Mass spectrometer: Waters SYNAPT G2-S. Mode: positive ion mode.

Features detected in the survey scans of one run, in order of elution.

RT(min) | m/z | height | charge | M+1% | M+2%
5.21 | 186.890 | 1.1e2 | - | - | -
5.21 | 267.130 | 9.9e1 | - | - | -
5.21 | 230.868 | 9.3e1 | - | - | -
5.23 | 130.981 | 1.8e2 | - | - | -
5.23 | 172.976 | 1.3e2 | - | - | -
5.23 | 221.162 | 1.2e2 | - | - | -
5.23 | 237.946 | 1.0e2 | - | - | -
5.25 | 232.924 | 1.7e2 | - | - | -
5.25 | 179.126 | 1.6e2 | - | - | -
5.25 | 182.953 | 1.5e2 | - | - | -
5.25 | 256.894 | 1.3e2 | - | - | -
5.25 | 316.863 | 1.2e2 | - | - | -
5.25 | 158.971 | 1.2e2 | - | - | -
5.25 | 290.884 | 9.8e1 | - | - | -
5.26 | 158.974 | 1.7e2 | - | - | -
5.26 | 179.909 | 1.4e2 | - | - | -
5.26 | 172.992 | 1.4e2 | - | - | -
5.26 | 146.996 | 1.2e2 | - | - | -
5.26 | 118.967 | 1.2e2 | - | - | -
5.26 | 168.957 | 1.2e2 | - | - | -
5.26 | 204.946 | 1.1e2 | - | - | -
5.26 | 133.923 | 1.0e2 | - | - | -
5.26 | 188.945 | 1.0e2 | - | - | -
5.28 | 178.130 | 1.8e2 | - | - | -
5.28 | 131.085 | 1.6e2 | - | - | -
5.28 | 142.963 | 1.0e2 | - | - | -
5.28 | 238.896 | 9.6e1 | - | - | -
5.28 | 114.968 | 9.5e1 | - | - | -
5.28 | 300.872 | 9.2e1 | - | - | -
5.30 | 186.965 | 2.8e2 | - | - | -
5.30 | 230.956 | 1.7e2 | - | - | -
5.30 | 153.952 | 1.1e2 | - | - | -
5.30 | 273.881 | 9.2e1 | - | - | -
5.30 | 168.975 | 9.1e1 | - | - | -
5.33 | 242.922 | 2.1e2 | - | - | -
5.33 | 198.909 | 1.4e2 | - | - | -
5.33 | 193.942 | 1.3e2 | - | - | -
5.33 | 252.877 | 1.0e2 | - | - | -
5.33 | 114.948 | 9.7e1 | - | - | -
5.33 | 236.876 | 9.7e1 | - | - | -
